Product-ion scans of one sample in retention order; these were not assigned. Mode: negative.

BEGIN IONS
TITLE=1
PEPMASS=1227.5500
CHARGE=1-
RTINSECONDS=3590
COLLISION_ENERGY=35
1145.4885 3
1146.5559 47
1147.5159 10
1208.4377 100
1209.5184 23
END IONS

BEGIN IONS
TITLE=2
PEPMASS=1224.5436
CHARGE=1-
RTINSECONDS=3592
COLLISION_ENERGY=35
1144.5352 56
1206.4155 100
END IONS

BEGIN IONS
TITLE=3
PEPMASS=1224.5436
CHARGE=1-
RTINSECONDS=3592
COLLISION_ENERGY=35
1144.5453 54
1145.5701 12
1206.4028 100
1207.5354 19
END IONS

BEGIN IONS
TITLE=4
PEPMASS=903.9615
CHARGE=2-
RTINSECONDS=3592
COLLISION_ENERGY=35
882.1971 100
END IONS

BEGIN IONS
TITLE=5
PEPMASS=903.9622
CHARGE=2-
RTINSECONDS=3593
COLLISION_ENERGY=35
881.9951 100
END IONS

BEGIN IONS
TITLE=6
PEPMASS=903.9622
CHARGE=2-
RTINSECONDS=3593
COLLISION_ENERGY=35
882.4277 100
883.1098 16
END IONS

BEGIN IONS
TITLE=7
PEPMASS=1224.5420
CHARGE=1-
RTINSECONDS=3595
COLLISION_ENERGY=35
1144.5687 51
1206.3904 100
END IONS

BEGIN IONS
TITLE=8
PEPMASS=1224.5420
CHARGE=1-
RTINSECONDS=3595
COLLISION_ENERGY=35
1144.5427 49
1145.5472 15
1206.4320 100
1207.4551 27
END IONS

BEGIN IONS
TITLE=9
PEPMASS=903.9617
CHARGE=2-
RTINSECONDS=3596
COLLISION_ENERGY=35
882.6315 100
END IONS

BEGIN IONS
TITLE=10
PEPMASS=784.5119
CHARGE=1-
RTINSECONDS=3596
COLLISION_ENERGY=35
279.3003 7
415.3292 7
417.3343 14
419.2405 4
696.9079 26
697.6065 100
701.5796 5
766.3105 3
END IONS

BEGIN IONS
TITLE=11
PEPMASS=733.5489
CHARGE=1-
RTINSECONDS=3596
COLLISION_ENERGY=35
637.0602 3
673.6083 100
END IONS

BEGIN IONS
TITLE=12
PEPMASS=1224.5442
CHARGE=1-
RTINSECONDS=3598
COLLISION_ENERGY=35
1144.4767 55
1188.4324 3
1206.3856 100
END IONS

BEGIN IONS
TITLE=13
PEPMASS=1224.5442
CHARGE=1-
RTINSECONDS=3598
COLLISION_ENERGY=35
1144.5142 55
1145.5381 19
1206.4270 100
1207.4646 34
END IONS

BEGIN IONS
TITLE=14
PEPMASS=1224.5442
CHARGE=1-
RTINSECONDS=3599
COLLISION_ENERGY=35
1144.9758 10
1145.5883 44
1146.6138 23
1207.4302 100
1208.4773 33
END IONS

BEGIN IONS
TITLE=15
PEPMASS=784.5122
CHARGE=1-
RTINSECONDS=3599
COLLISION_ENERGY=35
281.2076 3
415.3083 6
417.2091 18
419.2734 4
435.2990 6
697.5681 100
744.2037 4
END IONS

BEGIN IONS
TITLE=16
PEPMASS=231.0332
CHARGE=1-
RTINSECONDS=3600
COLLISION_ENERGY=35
151.0073 100
END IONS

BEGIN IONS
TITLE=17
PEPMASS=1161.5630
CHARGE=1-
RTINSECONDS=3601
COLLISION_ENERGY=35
374.2174 3
711.4697 4
733.3290 6
785.4620 17
786.4026 15
900.6351 3
952.4474 16
996.4490 26
1099.5546 6
1138.6831 8
1139.4556 5
1143.4958 100
END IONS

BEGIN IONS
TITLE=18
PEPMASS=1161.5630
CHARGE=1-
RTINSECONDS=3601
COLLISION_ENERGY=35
374.1739 4
671.5956 4
733.5001 6
734.3650 6
785.5049 24
786.4496 23
787.4096 11
904.4531 4
915.7725 6
952.5981 19
953.5026 8
996.4958 27
997.5140 18
1100.5533 10
1139.5100 4
1140.1602 6
1143.4841 99
1144.4939 100
END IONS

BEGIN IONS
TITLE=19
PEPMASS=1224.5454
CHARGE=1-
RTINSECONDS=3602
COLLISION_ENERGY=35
1145.5002 47
1146.5059 29
1206.8296 5
1207.4492 100
1208.4451 55
END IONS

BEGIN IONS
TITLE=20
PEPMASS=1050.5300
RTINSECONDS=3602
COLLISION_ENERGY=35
374.1923 13
471.7118 4
489.3662 11
674.3082 17
733.4528 11
790.6400 5
804.4171 4
807.8531 4
841.2170 5
876.5876 5
885.2906 19
918.4569 17
988.2502 4
1001.0823 3
1006.1210 5
1008.7405 3
1032.4406 100
1033.6122 4
END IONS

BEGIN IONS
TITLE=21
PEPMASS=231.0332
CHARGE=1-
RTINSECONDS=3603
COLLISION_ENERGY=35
80.8824 6
150.9960 100
213.1011 5
END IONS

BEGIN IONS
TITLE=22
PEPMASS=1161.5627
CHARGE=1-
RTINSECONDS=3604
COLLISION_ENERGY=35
374.2373 8
415.3830 3
489.4200 5
671.5225 6
733.4510 5
767.5229 5
785.5660 19
786.5097 15
900.7563 5
903.4888 8
915.3711 3
952.5764 18
996.3291 32
1044.4828 4
1099.5159 7
1138.9565 22
1139.7761 8
1143.5415 100
END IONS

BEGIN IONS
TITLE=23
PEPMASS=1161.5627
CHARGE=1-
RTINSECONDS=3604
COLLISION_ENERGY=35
489.4134 9
733.5282 9
734.4867 5
767.5147 6
785.3826 19
786.4308 30
787.5584 8
904.6847 5
952.4659 19
953.5249 10
996.4124 38
997.1616 5
997.7765 9
1100.5461 5
1118.4862 5
1139.7777 23
1143.5471 100
1144.6357 64
END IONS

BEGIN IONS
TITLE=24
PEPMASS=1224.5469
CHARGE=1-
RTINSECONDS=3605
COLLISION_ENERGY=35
1145.4513 47
1146.5898 20
1207.4640 100
1208.5629 43
END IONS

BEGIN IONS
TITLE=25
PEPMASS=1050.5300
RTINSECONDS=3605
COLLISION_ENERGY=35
374.2160 11
471.5242 5
489.2505 7
521.2420 3
674.4224 22
733.3098 12
790.3700 6
804.5573 7
841.4003 9
884.9520 6
885.6691 18
918.5289 21
966.5214 4
988.2539 8
1016.9639 3
1032.4368 100
1033.8682 9
END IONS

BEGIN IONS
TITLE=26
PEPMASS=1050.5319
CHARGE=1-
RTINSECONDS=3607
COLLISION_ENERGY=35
374.2837 22
471.1294 4
489.2773 6
656.4669 3
674.4580 21
715.4359 7
733.4218 14
803.5975 4
807.5247 4
841.5494 6
885.4635 10
918.5732 21
988.6807 4
998.4065 3
1015.5906 3
1032.5059 100
1033.4744 5
END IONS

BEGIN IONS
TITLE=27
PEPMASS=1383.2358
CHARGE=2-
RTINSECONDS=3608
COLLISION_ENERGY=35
753.6523 23
918.9019 33
1177.3020 68
1189.4744 85
1206.2209 30
1334.1687 41
1343.2474 100
1361.7196 16
1364.6768 34
1781.0364 41
1833.3414 62
1840.5328 28
1925.8412 53
1981.2185 41
1992.7478 20
END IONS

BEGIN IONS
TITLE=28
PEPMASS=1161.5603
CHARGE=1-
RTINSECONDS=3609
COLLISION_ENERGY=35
356.1784 9
374.2178 12
572.3785 5
653.4424 4
711.6979 8
785.4498 32
786.4487 6
804.7986 5
900.2963 5
901.8088 5
952.5032 10
975.0156 5
996.3912 15
1050.8705 5
1138.9255 15
1139.7043 16
1142.8177 19
1143.5344 100
END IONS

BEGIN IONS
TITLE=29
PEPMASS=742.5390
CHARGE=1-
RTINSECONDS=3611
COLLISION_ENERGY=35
279.2090 91
307.0101 14
478.3264 89
545.3246 18
552.5283 11
581.3790 13
613.2849 19
652.3307 32
654.2601 34
662.3773 22
686.4830 32
698.5718 100
702.1080 17
708.6693 15
716.2487 25
721.9838 42
722.6279 10
724.2598 28
END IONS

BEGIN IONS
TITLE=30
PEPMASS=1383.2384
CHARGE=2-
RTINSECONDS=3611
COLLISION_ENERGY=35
1050.5176 61
1086.6791 21
1153.7539 53
1263.4458 51
1306.3201 49
1362.7761 10
1365.4719 22
1366.4047 36
1691.7601 10
1918.7922 37
1921.0768 19
1927.8373 100
1946.2214 17
1953.1617 25
1989.7687 32
1996.8289 36
1997.6390 30
1998.3163 19
END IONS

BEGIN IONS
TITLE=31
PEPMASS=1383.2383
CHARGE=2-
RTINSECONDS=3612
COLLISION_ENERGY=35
1293.7505 3
1364.0894 3
1942.3258 11
1946.2972 100
1949.4896 3
END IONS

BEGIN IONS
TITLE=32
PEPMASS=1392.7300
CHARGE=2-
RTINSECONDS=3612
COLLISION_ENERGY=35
863.5983 29
960.4738 100
961.5348 55
1129.9617 95
1130.5778 42
1309.6456 36
1361.9055 28
1371.0637 56
1374.1580 46
1374.9756 67
1659.8086 31
1660.8295 23
1676.7064 26
1677.8051 40
1787.9871 24
1804.7963 81
1805.8279 90
1806.7960 28
END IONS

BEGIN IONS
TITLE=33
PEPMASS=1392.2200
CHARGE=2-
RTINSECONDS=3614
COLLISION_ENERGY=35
863.4910 28
960.5250 81
961.5244 24
1106.6294 26
1120.9430 21
1129.8175 100
1203.6495 19
1309.3580 16
1370.9996 49
1374.3416 63
1659.7140 33
1660.6957 29
1676.9127 46
1677.8723 22
1787.8256 17
1804.9694 94
1805.9094 54
1822.8987 17
END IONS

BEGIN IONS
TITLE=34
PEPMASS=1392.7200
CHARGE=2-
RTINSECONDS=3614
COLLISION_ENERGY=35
863.5302 20
960.4613 71
961.5438 31
1106.4971 19
1130.1506 100
1195.4346 15
1203.8363 16
1309.8328 20
1362.6887 17
1371.0358 24
1371.7964 18
1374.6100 36
1660.8163 24
1676.6964 15
1677.7961 34
1804.9270 51
1805.8313 85
1806.8619 28
END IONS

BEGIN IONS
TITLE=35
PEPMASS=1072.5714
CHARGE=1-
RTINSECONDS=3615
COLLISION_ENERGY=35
381.4321 6
414.2645 4
512.3807 4
528.6627 6
625.4867 100
626.6074 7
691.4834 9
787.7748 5
788.4545 26
861.5153 4
887.5790 37
941.7841 4
967.7867 4
1009.6628 4
1032.2633 6
1040.9154 4
1053.3771 7
1054.4030 4
END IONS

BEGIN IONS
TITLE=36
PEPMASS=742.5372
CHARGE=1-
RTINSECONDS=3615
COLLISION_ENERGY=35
279.1556 88
283.2545 72
390.3693 52
462.3916 12
480.7354 40
629.1105 25
654.2946 34
686.5779 60
697.2825 35
698.2855 100
702.6288 32
705.8698 33
706.8768 28
721.3456 51
724.3799 28
725.4195 23
733.4763 15
END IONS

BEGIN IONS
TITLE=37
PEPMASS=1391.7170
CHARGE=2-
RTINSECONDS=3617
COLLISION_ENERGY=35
863.4858 27
960.5292 100
961.6067 28
1088.6561 31
1106.5383 30
1129.5452 71
1130.2271 50
1195.5122 26
1362.0616 30
1371.3120 27
1374.0637 36
1374.8313 27
1659.8135 39
1676.7533 44
1677.7780 31
1804.8113 100
1805.8787 67
1822.8186 36
END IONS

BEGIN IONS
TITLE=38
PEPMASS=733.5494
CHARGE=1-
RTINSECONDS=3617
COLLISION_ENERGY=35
589.4965 7
637.3141 3
646.4350 4
673.5353 100
END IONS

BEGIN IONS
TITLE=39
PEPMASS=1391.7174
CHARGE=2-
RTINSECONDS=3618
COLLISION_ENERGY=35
960.5682 91
961.5913 34
1106.5825 27
1121.3298 38
1130.0415 100
1130.7534 45
1195.8606 21
1309.7946 26
1362.4747 19
1371.2549 34
1374.9626 44
1659.8823 19
1660.7555 21
1677.7473 34
1787.8949 19
1804.9827 54
1805.9016 88
1806.8434 32
END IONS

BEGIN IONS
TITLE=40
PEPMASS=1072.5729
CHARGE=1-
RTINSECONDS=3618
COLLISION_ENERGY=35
381.2597 19
415.4264 4
528.5635 8
545.1898 5
625.4713 100
690.4349 6
691.4303 4
771.6071 4
788.5577 44
825.6029 4
862.4907 7
887.6405 14
913.7708 4
966.6722 11
1010.5876 8
1028.7803 4
1050.2300 8
1054.4298 10
END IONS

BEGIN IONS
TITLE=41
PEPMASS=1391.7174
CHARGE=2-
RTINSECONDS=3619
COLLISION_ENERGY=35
863.4567 12
959.9725 17
960.6119 49
1088.5671 12
1106.5958 25
1129.6425 37
1195.2787 16
1309.0687 18
1365.4248 10
1370.6984 28
1373.9712 32
1579.8801 13
1659.8661 20
1676.5732 23
1786.8640 18
1787.8514 19
1804.8531 100
1822.7928 15
END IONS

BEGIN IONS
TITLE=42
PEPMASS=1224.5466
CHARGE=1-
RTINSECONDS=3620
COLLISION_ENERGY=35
1144.5696 55
1206.4204 100
END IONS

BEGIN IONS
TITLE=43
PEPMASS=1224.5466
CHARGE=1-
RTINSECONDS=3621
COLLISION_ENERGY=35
1050.6440 4
1144.5364 50
1145.5392 27
1206.4355 100
1207.5481 45
END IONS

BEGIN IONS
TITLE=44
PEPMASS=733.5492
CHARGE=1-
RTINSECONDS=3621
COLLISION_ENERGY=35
673.5920 100
END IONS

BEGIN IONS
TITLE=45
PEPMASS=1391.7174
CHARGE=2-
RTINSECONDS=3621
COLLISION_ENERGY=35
863.5944 29
960.5822 90
1106.6327 33
1129.8237 90
1203.7295 23
1309.4490 29
1361.7427 18
1371.2318 43
1374.0361 43
1374.8440 23
1579.8434 15
1659.8136 33
1676.8055 38
1677.9225 20
1787.7321 22
1804.8253 100
1805.7947 55
1822.7278 18
END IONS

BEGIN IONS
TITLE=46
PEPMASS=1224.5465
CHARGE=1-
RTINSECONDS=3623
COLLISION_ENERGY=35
1050.5931 4
1120.5288 4
1144.4935 52
1206.4415 100
END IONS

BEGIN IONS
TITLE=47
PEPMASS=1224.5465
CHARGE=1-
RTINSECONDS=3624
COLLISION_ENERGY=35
1144.5100 40
1145.5073 13
1206.4294 100
1207.4968 29
END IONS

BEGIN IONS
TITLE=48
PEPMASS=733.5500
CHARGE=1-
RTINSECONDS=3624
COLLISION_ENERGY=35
673.5956 100
692.7954 3
END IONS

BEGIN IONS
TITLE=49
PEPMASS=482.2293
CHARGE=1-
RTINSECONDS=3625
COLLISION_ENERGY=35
147.0706 16
164.1423 65
228.1686 100
235.2408 6
245.1955 19
263.1850 48
273.3161 8
334.2692 8
349.2855 70
350.3618 4
366.3519 25
401.0859 4
438.2894 44
439.3809 5
444.2128 12
446.2878 26
463.8397 10
464.4982 5
END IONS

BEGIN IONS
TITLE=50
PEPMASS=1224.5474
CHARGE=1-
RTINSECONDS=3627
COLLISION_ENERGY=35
1120.5544 4
1144.6260 43
1206.3956 100
END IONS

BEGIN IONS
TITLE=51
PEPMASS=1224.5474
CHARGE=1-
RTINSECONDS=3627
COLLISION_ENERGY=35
1050.5527 5
1120.5475 4
1144.5502 38
1206.3954 100
1207.4365 7
END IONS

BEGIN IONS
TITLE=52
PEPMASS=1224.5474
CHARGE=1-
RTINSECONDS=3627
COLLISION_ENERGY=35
1051.4248 4
1145.4658 39
1146.5283 5
1207.4236 100
1208.4696 11
END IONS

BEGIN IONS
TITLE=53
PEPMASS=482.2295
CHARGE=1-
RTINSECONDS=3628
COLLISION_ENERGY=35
146.9798 13
164.0546 64
228.1116 100
229.1978 7
235.1693 12
245.0721 14
263.1680 20
273.1549 14
276.2871 3
317.1743 9
334.2975 5
349.3578 49
366.1840 5
395.3404 4
408.2813 4
410.3800 11
438.3833 24
446.1323 16
END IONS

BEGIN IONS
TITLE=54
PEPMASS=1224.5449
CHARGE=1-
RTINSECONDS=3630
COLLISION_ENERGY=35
1051.5745 4
1121.5857 3
1145.5452 37
1207.4381 100
1208.4869 4
END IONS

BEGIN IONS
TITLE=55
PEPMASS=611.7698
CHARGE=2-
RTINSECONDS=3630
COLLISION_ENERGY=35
559.8707 3
571.9738 100
593.7645 7
602.8369 4
1033.4987 5
END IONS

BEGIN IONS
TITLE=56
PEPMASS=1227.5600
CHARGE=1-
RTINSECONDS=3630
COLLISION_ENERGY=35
1052.5970 3
1122.5455 3
1146.4524 32
1208.3929 100
1209.5630 9
END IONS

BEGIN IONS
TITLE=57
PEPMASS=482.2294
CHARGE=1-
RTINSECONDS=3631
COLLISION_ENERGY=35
146.9427 17
163.9790 71
217.9917 6
228.1568 100
235.0630 12
245.2368 18
263.2174 45
273.1687 15
317.1889 9
349.2965 36
366.3514 16
393.2077 8
410.3460 9
436.2014 8
438.3256 20
444.0423 5
446.2454 11
463.9526 7
END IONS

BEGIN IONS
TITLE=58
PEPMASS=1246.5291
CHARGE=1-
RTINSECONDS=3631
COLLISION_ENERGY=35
396.2770 5
1072.6062 5
1142.4779 8
1166.4319 28
1210.5054 3
1227.7961 8
1228.5323 100
END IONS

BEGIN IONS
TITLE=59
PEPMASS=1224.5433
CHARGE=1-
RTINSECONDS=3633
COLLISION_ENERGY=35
1051.6298 4
1121.5376 4
1144.9832 3
1145.5876 34
1207.4131 100
END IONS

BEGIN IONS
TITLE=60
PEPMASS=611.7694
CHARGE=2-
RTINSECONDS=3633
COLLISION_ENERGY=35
559.9014 5
571.9176 100
594.1042 6
1033.5575 6
END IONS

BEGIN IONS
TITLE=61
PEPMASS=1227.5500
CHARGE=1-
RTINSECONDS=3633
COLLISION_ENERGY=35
1052.5997 4
1122.6138 3
1146.4915 36
1208.4308 100
1209.4291 5
END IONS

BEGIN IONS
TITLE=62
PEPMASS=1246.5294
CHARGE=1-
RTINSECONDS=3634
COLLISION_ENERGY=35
1072.6719 4
1142.6005 8
1166.0363 4
1166.6520 25
1210.5308 4
1228.4353 100
END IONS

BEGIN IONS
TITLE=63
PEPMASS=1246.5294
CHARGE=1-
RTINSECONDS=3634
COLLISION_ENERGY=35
396.2944 3
1073.5533 5
1142.5728 3
1143.5691 7
1166.5796 21
1167.5199 33
1184.6027 3
1210.4150 3
1211.3689 5
1228.4392 79
1229.4897 100
END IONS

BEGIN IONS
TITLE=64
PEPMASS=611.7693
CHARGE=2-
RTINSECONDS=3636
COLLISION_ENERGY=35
559.9460 5
571.9200 100
593.9258 7
1033.5408 4
END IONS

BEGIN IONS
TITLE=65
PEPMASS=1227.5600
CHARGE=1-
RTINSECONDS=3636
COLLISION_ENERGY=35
1122.5935 3
1145.8953 3
1146.5962 33
1208.4236 100
END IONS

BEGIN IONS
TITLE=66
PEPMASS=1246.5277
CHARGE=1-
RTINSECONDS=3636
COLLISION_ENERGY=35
396.2188 4
1072.5676 4
1142.4930 7
1166.4919 37
1210.4528 4
1228.3870 100
END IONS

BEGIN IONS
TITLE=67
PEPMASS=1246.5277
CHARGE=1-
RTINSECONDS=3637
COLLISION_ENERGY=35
396.2268 5
1072.4719 5
1073.6133 5
1142.6637 10
1143.6248 11
1166.4904 29
1167.5479 27
1210.3323 3
1211.4839 3
1228.4113 99
1229.4785 100
END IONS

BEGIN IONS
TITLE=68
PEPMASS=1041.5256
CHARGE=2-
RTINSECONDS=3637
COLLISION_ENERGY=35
374.2875 6
694.6761 4
703.6269 100
854.4546 4
883.2557 12
903.7778 4
918.3324 8
959.1470 6
1010.5681 7
1011.2332 9
1023.7595 6
1032.5894 4
1407.6251 3
1690.7311 8
1691.7732 7
1707.6594 7
1708.7079 8
END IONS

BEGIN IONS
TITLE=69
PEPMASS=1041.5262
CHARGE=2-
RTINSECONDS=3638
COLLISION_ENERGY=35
373.3500 4
374.3224 8
694.6323 4
703.6399 100
761.1879 5
853.8978 4
873.8994 5
883.2571 9
903.8114 4
918.5662 7
959.0319 4
959.7117 4
1010.7933 15
1407.7069 5
1690.6565 13
1691.7556 9
1707.7394 9
1708.7961 7
END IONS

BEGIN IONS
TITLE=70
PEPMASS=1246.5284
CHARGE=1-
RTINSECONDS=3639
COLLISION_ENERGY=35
396.2815 6
1072.6625 5
1073.5303 3
1142.5288 6
1143.5864 6
1166.4620 27
1167.5247 20
1210.3933 4
1211.5934 4
1228.3806 100
1229.4457 65
END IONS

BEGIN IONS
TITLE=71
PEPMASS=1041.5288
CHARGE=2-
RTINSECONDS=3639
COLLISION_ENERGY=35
374.2679 11
694.5327 8
703.4420 100
704.1008 17
760.9501 5
853.6567 8
874.0929 8
882.9863 11
917.9551 7
937.1284 5
959.2156 9
1010.8035 21
1023.5981 7
1407.6176 6
1690.7849 16
1691.7560 8
1707.6820 22
1708.8503 5
END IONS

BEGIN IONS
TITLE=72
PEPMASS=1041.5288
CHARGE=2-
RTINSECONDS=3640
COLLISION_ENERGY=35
374.3163 9
703.6562 100
704.5011 15
761.0636 6
853.8768 6
874.2268 7
883.3607 10
903.6553 6
918.6846 8
959.2656 9
1011.2301 13
1023.7451 5
1032.6589 16
1407.7502 5
1690.8368 6
1691.8490 9
1707.7312 8
1708.7960 10
END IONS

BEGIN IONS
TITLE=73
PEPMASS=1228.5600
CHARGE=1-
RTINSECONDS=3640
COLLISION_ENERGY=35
1053.5995 3
1145.4819 3
1147.4648 36
1209.4309 100
1210.5043 6
END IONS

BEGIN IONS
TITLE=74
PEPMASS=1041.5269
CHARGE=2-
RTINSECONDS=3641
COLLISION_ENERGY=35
374.3022 10
703.6694 100
853.8315 4
874.1791 5
883.2739 9
903.8191 5
918.5658 6
937.3192 6
959.0293 6
1010.6162 5
1011.3120 8
1023.9792 7
1032.7104 5
1407.5563 5
1690.6984 10
1691.7761 9
1707.8074 10
1708.8004 6
END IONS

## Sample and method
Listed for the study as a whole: food metagenome, blank sample
MS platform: LTQ-FT (Thermo Fisher Scientific)
Sample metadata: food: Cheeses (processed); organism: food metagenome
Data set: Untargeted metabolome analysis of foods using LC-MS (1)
